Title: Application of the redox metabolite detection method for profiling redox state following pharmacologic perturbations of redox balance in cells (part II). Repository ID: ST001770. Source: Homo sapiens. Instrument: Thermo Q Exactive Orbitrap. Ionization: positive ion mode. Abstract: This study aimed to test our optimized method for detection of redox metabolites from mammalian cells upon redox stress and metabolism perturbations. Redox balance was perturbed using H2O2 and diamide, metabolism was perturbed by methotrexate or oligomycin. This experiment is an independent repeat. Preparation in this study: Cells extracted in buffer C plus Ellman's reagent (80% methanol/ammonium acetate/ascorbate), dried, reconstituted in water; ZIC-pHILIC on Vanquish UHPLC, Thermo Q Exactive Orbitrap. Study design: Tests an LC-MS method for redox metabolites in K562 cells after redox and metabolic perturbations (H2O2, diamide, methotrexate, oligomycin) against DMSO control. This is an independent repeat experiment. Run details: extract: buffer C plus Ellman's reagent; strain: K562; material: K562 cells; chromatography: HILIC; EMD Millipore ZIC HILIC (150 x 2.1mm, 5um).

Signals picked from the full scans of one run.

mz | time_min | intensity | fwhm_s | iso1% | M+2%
118.120 | 5.83 | 2.8e5 | 17 | - | -
432.237 | 5.83 | 1.9e5 | 11 | - | -
86.100 | 5.83 | 1.6e5 | 11 | - | -
416.260 | 5.83 | 1.5e5 | 11 | - | -
813.682 | 5.83 | 1.4e5 | 19 | - | -
554.335 | 5.83 | 1.2e5 | 11 | - | -
118.070 | 5.83 | 1.1e5 | 11 | - | -
517.421 | 5.83 | 9.5e4 | 11 | - | -
418.249 | 5.83 | 9.1e4 | 11 | - | -
195.088 | 5.83 | 9.1e4 | 21 | - | -
187.071 | 5.83 | 8.5e4 | 21 | - | -
332.999 | 5.83 | 8.3e4 | 9 | - | -
84.507 | 5.83 | 8.1e4 | 24 | - | -
103.955 | 5.83 | 7.3e4 | 9 | - | -
721.592 | 5.83 | 6.5e4 | 17 | - | -
100.076 | 5.83 | 5.9e4 | 11 | - | -
440.943 | 5.86 | 6.4e5 | 41 | - | -
176.066 | 5.86 | 3.3e5 | 19 | - | -
288.191 | 5.86 | 2.7e5 | 19 | - | -
263.076 | 5.86 | 1.8e5 | 22 | - | -
117.912 | 5.86 | 1.5e5 | 13 | - | -
630.954 | 5.86 | 1.3e5 | 37 | - | -
464.373 | 5.86 | 1.2e5 | 35 | - | -
413.141 | 5.86 | 1.1e5 | 9 | - | -
257.074 | 5.86 | 9.6e4 | 11 | - | -
514.312 | 5.86 | 8.9e4 | 15 | - | -
261.242 | 5.86 | 7.6e4 | 37 | - | -
178.122 | 5.86 | 7.5e4 | 21 | - | -
308.133 | 5.86 | 4.9e4 | 13 | - | -
119.083 | 5.90 | 6.5e5 | 13 | - | -
313.143 | 5.90 | 3.1e5 | 244 | - | -
312.111 | 5.90 | 1.0e5 | 28 | - | -
335.033 | 5.90 | 8.3e4 | 11 | - | -
594.019 | 5.90 | 8.0e4 | 15 | - | -
447.347 | 5.90 | 7.9e4 | 56 | - | -
763.596 | 5.90 | 6.5e4 | 21 | - | -
146.980 | 5.94 | 3.1e5 | 88 | - | -
252.997 | 5.94 | 2.4e5 | 186 | - | -
131.162 | 5.94 | 2.2e5 | 54 | - | -
328.011 | 5.94 | 2.0e5 | 227 | - | -
